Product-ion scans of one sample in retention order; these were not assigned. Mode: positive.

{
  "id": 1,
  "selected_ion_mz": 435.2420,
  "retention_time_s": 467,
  "MZ": [112.1161, 119.0865, 123.0807, 133.1006, 137.0941, 161.0941, 169.0862, 179.1031, 193.0908, 262.1452, 265.1410, 291.2000, 333.2501, 347.2267, 347.2529, 369.2614, 373.2758, 375.2215, 377.2295, 395.1611, 395.2046, 417.2516, 417.2694],
  "I": [32, 34, 41, 46, 40, 38, 32, 56, 42, 40, 50, 47, 73, 41, 89, 32, 119, 117, 157, 1000, 31, 40, 119]
}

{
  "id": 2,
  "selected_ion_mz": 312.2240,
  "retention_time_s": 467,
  "MZ": [93.0723, 100.1143, 107.0901, 110.1006, 121.1037, 124.1150, 149.1335, 166.1594, 167.1639, 194.1565, 195.1569, 268.2073],
  "I": [113, 101, 64, 52, 52, 74, 121, 1000, 76, 449, 76, 50]
}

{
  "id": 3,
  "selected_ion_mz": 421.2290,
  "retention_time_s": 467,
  "MZ": [109.0656, 119.0870, 123.0798, 123.1191, 133.1089, 143.0878, 161.1068, 187.1504, 192.1940, 193.0864, 221.1338, 224.1365, 233.1195, 235.0918, 291.2120, 321.2073, 333.2439, 359.2585, 361.1995, 361.2350, 362.2491, 375.2480, 377.2732, 403.2536, 403.2829, 404.2346, 404.2546, 404.3303],
  "I": [266, 271, 738, 289, 285, 315, 281, 304, 300, 623, 289, 346, 269, 345, 338, 549, 916, 1000, 779, 623, 464, 420, 291, 987, 373, 289, 379, 388]
}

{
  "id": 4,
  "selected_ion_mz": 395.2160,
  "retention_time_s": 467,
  "MZ": [109.1073, 110.0673, 112.1168, 116.0928, 134.1003, 149.0951, 161.1419, 162.0977, 189.1415, 194.1142, 199.0718, 203.1484, 217.1477, 224.1553, 254.1714, 278.1585, 293.1555, 307.2312, 309.1821, 313.1935, 313.2451, 333.2303, 335.2295, 350.2053, 359.2890, 377.2695, 377.2979, 378.2417],
  "I": [705, 437, 524, 476, 757, 907, 631, 883, 524, 446, 553, 544, 476, 466, 563, 618, 446, 519, 456, 524, 573, 485, 672, 1000, 466, 553, 583, 670]
}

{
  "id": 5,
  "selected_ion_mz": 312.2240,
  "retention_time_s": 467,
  "MZ": [83.0859, 93.0694, 98.0956, 100.1125, 107.0886, 109.1096, 149.1354, 150.1376, 159.1179, 166.1597, 167.1467, 167.1642, 174.1330, 194.1557, 195.1562],
  "I": [111, 33, 35, 57, 55, 37, 198, 37, 38, 1000, 41, 106, 39, 344, 41]
}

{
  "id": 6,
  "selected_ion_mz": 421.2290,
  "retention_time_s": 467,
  "MZ": [107.0849, 121.1004, 123.0454, 125.0219, 135.0838, 161.0972, 183.1116, 193.0831, 209.0929, 225.1630, 227.1516, 235.1253, 275.1612, 290.2340, 307.1534, 331.2028, 333.1984, 333.2399, 359.2545, 361.1982, 361.2365, 363.2171, 363.2564, 375.2499, 403.2510, 403.2770, 403.3397, 404.2549],
  "I": [458, 237, 281, 287, 202, 202, 196, 215, 193, 263, 199, 189, 196, 199, 325, 263, 256, 325, 385, 465, 376, 467, 240, 247, 1000, 259, 218, 429]
}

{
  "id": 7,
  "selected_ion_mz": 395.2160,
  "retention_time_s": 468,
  "MZ": [79.0634, 83.0846, 91.0536, 107.0845, 119.0850, 120.0924, 123.0796, 129.0923, 137.0593, 138.0921, 149.1412, 174.1254, 175.1227, 176.0769, 181.0555, 187.1130, 189.0712, 209.1195, 238.1593, 261.1868, 313.2378, 321.1635, 324.2281, 361.1400, 377.2178, 377.2651, 378.2437, 378.2734],
  "I": [505, 561, 794, 514, 517, 766, 1000, 467, 589, 645, 617, 477, 978, 486, 523, 645, 514, 505, 696, 589, 577, 682, 458, 720, 635, 673, 467, 748]
}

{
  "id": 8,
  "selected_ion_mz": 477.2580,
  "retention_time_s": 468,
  "MZ": [105.0346, 112.1123, 119.0850, 137.1003, 155.0765, 209.0749, 227.1287, 243.1052, 249.1083, 249.1392, 261.1415, 265.1060, 279.1198, 291.1552, 323.1523, 323.1879, 345.2563, 350.2173, 375.2530, 389.2698, 415.2485, 415.2736, 415.2867, 417.2207, 417.2728, 419.2410, 459.2924, 460.2842],
  "I": [330, 586, 247, 382, 244, 203, 187, 209, 190, 199, 215, 190, 316, 238, 209, 203, 307, 317, 371, 715, 356, 195, 552, 241, 272, 682, 1000, 722]
}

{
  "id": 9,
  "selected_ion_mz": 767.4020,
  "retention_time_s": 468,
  "MZ": [100.1193, 123.1115, 155.1091, 180.1499, 188.1119, 385.2591, 401.1428, 410.3372, 455.2646, 502.9301, 512.3450, 514.3574, 519.3627, 615.2522, 623.3168, 687.4595, 690.4630, 702.3741, 715.3518, 723.3169, 723.3867, 723.4156, 731.4423, 734.2571, 745.9251, 758.9227, 762.0516, 767.4056],
  "I": [18, 10, 11, 8, 11, 9, 9, 10, 10, 9, 11, 15, 10, 9, 12, 9, 9, 10, 10, 10, 11, 10, 18, 13, 11, 13, 10, 1000]
}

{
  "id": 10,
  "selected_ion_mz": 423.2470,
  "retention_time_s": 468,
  "MZ": [109.1023, 112.1120, 123.0855, 133.0981, 134.1052, 138.0933, 147.1263, 162.1484, 181.0803, 181.1293, 193.0814, 203.1809, 208.1358, 221.1550, 265.1175, 267.1159, 267.2030, 279.1965, 291.1478, 297.0869, 307.1961, 323.2016, 331.2622, 335.2501, 361.2755, 405.2212, 405.2611, 406.2684],
  "I": [339, 339, 633, 403, 384, 424, 503, 619, 361, 492, 373, 497, 384, 452, 435, 627, 345, 672, 497, 322, 350, 441, 328, 328, 1000, 559, 668, 774]
}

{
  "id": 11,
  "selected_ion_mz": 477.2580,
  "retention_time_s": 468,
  "MZ": [105.0293, 105.0383, 123.0876, 134.0984, 163.0759, 175.1192, 201.1403, 261.1242, 263.1439, 276.0907, 277.1842, 349.2017, 362.7383, 372.2704, 375.2711, 389.2607, 399.2382, 415.2800, 417.2381, 417.2662, 418.2409, 419.2058, 419.2306, 433.2927, 459.2848, 460.2335, 460.2737, 460.3084],
  "I": [337, 840, 273, 274, 617, 283, 321, 347, 415, 270, 287, 313, 321, 417, 270, 1000, 338, 621, 572, 437, 274, 390, 278, 283, 758, 304, 314, 367]
}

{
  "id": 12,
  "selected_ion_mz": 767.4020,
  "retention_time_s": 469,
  "MZ": [179.1739, 258.3007, 276.1374, 308.2373, 359.2057, 370.1359, 373.2106, 495.2808, 498.7137, 500.2810, 509.2170, 509.8582, 517.2634, 523.3424, 593.3777, 594.7948, 610.2889, 647.3770, 651.4070, 661.4307, 671.9074, 678.7958, 686.3314, 699.3743, 732.3755, 749.4981, 758.3781, 767.4030],
  "I": [37, 43, 26, 31, 65, 51, 28, 25, 23, 33, 29, 39, 25, 40, 25, 24, 37, 24, 25, 24, 35, 32, 35, 23, 28, 39, 22, 1000]
}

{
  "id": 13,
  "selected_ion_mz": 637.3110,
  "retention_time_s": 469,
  "MZ": [120.0809, 146.0604, 147.0632, 182.0830, 196.1704, 205.0978, 217.0995, 224.1643, 233.0932, 234.0976, 249.0882, 269.1137, 282.1130, 295.0935, 369.1444, 369.2155, 386.1770, 396.1559, 397.1417, 414.1672, 415.1693, 637.3194],
  "I": [37, 681, 52, 31, 93, 72, 39, 109, 1000, 86, 85, 41, 188, 62, 113, 62, 33, 64, 46, 324, 66, 87]
}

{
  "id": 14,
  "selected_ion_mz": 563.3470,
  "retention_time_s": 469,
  "MZ": [153.0624, 190.1579, 201.1614, 218.1578, 247.1689, 324.1806, 338.1468, 349.2117, 379.2207, 392.2265, 411.2500, 420.2493, 426.1773, 429.3160, 439.3452, 443.2769, 443.7318, 449.2550, 452.2827, 452.3091, 462.2433, 475.3120, 501.7924, 504.3053, 526.2793, 527.3234, 545.3004, 546.3175],
  "I": [770, 851, 596, 541, 532, 605, 523, 596, 532, 578, 834, 615, 917, 624, 1000, 880, 615, 752, 789, 605, 560, 605, 541, 578, 624, 596, 706, 514]
}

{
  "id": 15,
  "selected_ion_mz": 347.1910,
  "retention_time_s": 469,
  "MZ": [69.0718, 93.0690, 105.0727, 109.1030, 111.0888, 119.0886, 134.1050, 135.1164, 136.0509, 137.0912, 147.1158, 175.1018, 195.1032, 209.1351, 259.1687, 265.1600, 266.1756, 269.2053, 274.1494, 274.1784, 289.1418, 289.1721, 289.1822, 290.1788, 291.2153, 329.2459, 329.2936, 347.1872],
  "I": [171, 200, 152, 313, 204, 307, 268, 194, 184, 185, 191, 191, 213, 178, 493, 172, 310, 181, 194, 155, 320, 353, 859, 191, 194, 171, 275, 1000]
}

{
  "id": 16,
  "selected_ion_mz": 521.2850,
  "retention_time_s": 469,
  "MZ": [165.0911, 205.1215, 235.1332, 236.1393, 242.1796, 265.1478, 267.1715, 300.0862, 303.2617, 317.1725, 335.2371, 342.1996, 344.2007, 386.2656, 391.2521, 405.2373, 422.2368, 433.2978, 439.2786, 461.2340, 461.2554, 461.2921, 462.2465, 463.3121, 503.3077, 503.3374, 504.3078, 504.3436],
  "I": [294, 319, 420, 400, 386, 371, 323, 305, 443, 463, 343, 315, 310, 400, 315, 286, 373, 667, 315, 667, 1000, 505, 286, 534, 762, 286, 472, 897]
}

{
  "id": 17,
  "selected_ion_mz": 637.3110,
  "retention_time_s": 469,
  "MZ": [118.0656, 120.0814, 146.0602, 147.0649, 182.0812, 196.1724, 205.0984, 224.1656, 233.0926, 234.0966, 249.0881, 269.1129, 282.1136, 295.0932, 369.1436, 369.2178, 396.1586, 397.1530, 414.1660, 415.1690],
  "I": [45, 38, 794, 32, 33, 88, 80, 134, 1000, 112, 54, 54, 160, 44, 125, 80, 72, 31, 391, 72]
}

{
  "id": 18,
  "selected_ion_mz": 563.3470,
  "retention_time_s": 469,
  "MZ": [70.0710, 95.0930, 112.1171, 123.0827, 166.0873, 190.1590, 190.1651, 195.1041, 279.1591, 294.1999, 298.2495, 309.1622, 372.0015, 376.2929, 396.2257, 413.7039, 422.1037, 425.2241, 452.2977, 463.2694, 488.3215, 501.3251, 503.2775, 545.3303, 546.2693, 546.3124, 546.3300, 546.3796],
  "I": [302, 318, 402, 1000, 302, 494, 859, 313, 419, 296, 441, 296, 324, 318, 346, 452, 386, 464, 397, 704, 481, 313, 510, 744, 452, 346, 326, 436]
}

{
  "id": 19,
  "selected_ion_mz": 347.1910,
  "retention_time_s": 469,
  "MZ": [69.0729, 91.0583, 95.0898, 125.0981, 133.0966, 133.1066, 135.0786, 137.0939, 143.0937, 147.0845, 147.1156, 149.1324, 159.1115, 173.1399, 191.0713, 195.0994, 209.0831, 225.1230, 225.1579, 226.1676, 246.0827, 248.2041, 259.1669, 260.1729, 265.1727, 289.1794, 301.7485, 347.1884],
  "I": [161, 166, 200, 315, 230, 222, 256, 217, 161, 181, 213, 164, 233, 161, 259, 246, 170, 233, 200, 256, 171, 217, 962, 213, 269, 1000, 161, 874]
}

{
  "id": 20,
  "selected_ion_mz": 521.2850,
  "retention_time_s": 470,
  "MZ": [109.0635, 112.1117, 123.0422, 123.0768, 123.0825, 166.0984, 168.9531, 193.0925, 201.1189, 249.1486, 293.1398, 323.2030, 325.1733, 351.1579, 351.1778, 351.2183, 365.1634, 376.1520, 391.2011, 423.2671, 432.2849, 450.2517, 461.2588, 475.2865, 485.3295, 503.2962, 503.3295, 504.3059],
  "I": [488, 808, 440, 465, 511, 560, 464, 448, 440, 628, 664, 472, 709, 448, 496, 506, 496, 584, 560, 592, 696, 504, 1000, 648, 664, 832, 456, 714]
}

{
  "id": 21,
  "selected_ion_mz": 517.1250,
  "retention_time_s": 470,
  "MZ": [105.0329, 129.0583, 157.1096, 251.0915, 273.0761, 292.1584, 361.2722, 395.1109, 396.1140, 396.1283, 499.2916, 500.2961],
  "I": [342, 52, 38, 51, 61, 35, 31, 1000, 201, 59, 37, 40]
}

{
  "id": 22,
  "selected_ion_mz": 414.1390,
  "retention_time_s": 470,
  "MZ": [105.0649, 107.0879, 109.0704, 115.0617, 118.0644, 119.0725, 120.0770, 123.0814, 132.0842, 136.0796, 146.0612, 159.1177, 160.0784, 188.0714, 228.1068, 236.1075, 249.0942, 270.1068, 282.1134, 298.1510, 373.2000, 396.2529, 397.2180],
  "I": [30, 44, 41, 32, 302, 58, 82, 47, 46, 71, 1000, 54, 43, 52, 41, 97, 32, 41, 33, 31, 70, 32, 56]
}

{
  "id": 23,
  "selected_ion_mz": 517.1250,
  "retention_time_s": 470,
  "MZ": [105.0348, 106.0421, 111.0455, 123.0451, 216.1809, 237.1539, 251.0905, 273.0719, 289.1769, 395.1118, 396.1166, 488.4220, 499.2415, 499.2975],
  "I": [374, 38, 96, 37, 31, 34, 83, 65, 32, 1000, 207, 35, 40, 34]
}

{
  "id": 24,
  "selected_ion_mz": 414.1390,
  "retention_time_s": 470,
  "MZ": [91.0558, 100.1166, 107.0842, 118.0654, 119.0685, 119.0839, 119.0932, 120.0810, 123.0883, 146.0618, 147.0668, 175.1137, 179.1055, 205.0963, 236.1017, 251.1422, 265.0855, 278.1883, 282.1141, 291.1129, 291.1272, 292.1086, 315.1572, 327.1971, 337.2436, 355.1907, 368.2112, 397.2391],
  "I": [90, 81, 117, 585, 73, 146, 79, 156, 69, 1000, 205, 74, 117, 76, 106, 78, 89, 78, 87, 124, 100, 73, 73, 113, 69, 83, 71, 121]
}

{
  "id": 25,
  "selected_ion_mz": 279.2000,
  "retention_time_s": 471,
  "MZ": [67.0561, 77.0405, 79.0553, 81.0706, 81.0801, 91.0576, 93.0712, 95.0875, 107.0863, 109.1024, 121.1062, 123.0797, 147.1200, 173.0540, 201.0477, 202.0484],
  "I": [64, 33, 55, 172, 30, 45, 59, 118, 69, 75, 34, 38, 31, 67, 1000, 78]
}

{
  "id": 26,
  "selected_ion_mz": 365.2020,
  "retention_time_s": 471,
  "MZ": [111.0419, 119.0892, 121.0970, 123.0835, 131.0840, 134.0970, 135.1240, 137.0921, 145.0962, 149.0621, 166.1275, 173.1350, 175.1147, 177.1372, 193.1342, 195.1215, 201.1103, 203.1170, 220.1389, 225.1077, 265.1669, 279.1718, 303.2301, 308.2056, 319.2241, 347.1918, 347.2213, 348.2233],
  "I": [208, 195, 130, 122, 229, 175, 188, 171, 134, 121, 117, 149, 284, 136, 152, 117, 130, 113, 110, 104, 214, 110, 482, 123, 455, 167, 1000, 336]
}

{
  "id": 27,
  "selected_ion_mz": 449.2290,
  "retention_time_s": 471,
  "MZ": [131.0327, 161.0640, 195.1135, 205.0561, 235.0919, 250.1346, 251.1275, 251.1796, 265.1691, 293.1781, 345.2286, 361.2323, 361.2737, 387.2497, 389.2303, 389.2420, 390.2330, 391.2022, 391.2473, 392.2085, 403.2563, 404.3407, 413.2643, 431.2298, 431.2434, 431.2659, 431.2918, 432.2856],
  "I": [245, 329, 340, 325, 264, 271, 303, 310, 287, 474, 310, 432, 822, 631, 922, 347, 377, 432, 586, 382, 287, 379, 478, 316, 442, 1000, 264, 313]
}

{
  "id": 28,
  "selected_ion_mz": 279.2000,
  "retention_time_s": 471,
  "MZ": [67.0529, 67.0577, 79.0569, 81.0712, 91.0565, 93.0683, 95.0862, 95.0933, 105.0659, 105.0721, 107.0847, 109.1015, 131.0883, 135.1170, 173.0530, 201.0482, 202.0501, 279.1959],
  "I": [63, 90, 95, 254, 68, 31, 236, 39, 34, 55, 36, 58, 34, 32, 72, 1000, 98, 59]
}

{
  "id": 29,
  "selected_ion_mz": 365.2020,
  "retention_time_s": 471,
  "MZ": [107.0877, 109.0653, 121.0684, 121.1000, 123.0828, 133.1007, 135.0862, 135.1275, 141.0730, 147.1174, 182.0706, 193.1165, 195.1072, 222.1448, 237.1544, 245.2048, 249.1963, 251.1281, 259.1646, 261.1327, 261.1884, 279.1831, 303.2402, 307.2270, 319.2231, 329.1896, 347.2202, 348.2674],
  "I": [284, 251, 216, 393, 449, 281, 192, 172, 166, 240, 195, 148, 228, 160, 154, 201, 186, 163, 228, 183, 165, 192, 401, 317, 612, 177, 1000, 225]
}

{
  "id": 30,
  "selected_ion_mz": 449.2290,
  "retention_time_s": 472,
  "MZ": [93.0722, 123.0833, 139.0797, 163.1343, 164.1313, 221.1157, 235.1366, 251.1285, 267.1283, 276.1521, 277.1477, 279.1750, 303.2146, 317.2174, 350.2742, 361.2657, 361.2842, 364.2377, 384.7604, 387.2887, 389.2329, 391.2118, 391.2504, 421.1517, 431.2454, 431.2756, 431.3151, 432.2758],
  "I": [287, 429, 302, 275, 279, 293, 528, 348, 384, 256, 356, 302, 294, 543, 302, 545, 325, 275, 344, 352, 838, 719, 390, 440, 601, 1000, 331, 455]
}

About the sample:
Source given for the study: cover crops
Preparation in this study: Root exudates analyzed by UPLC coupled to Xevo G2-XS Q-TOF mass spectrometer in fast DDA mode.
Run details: material: root exudate
Project: CoverCrop RootExudates LCMS/MS DDA
Keywords: cover crops
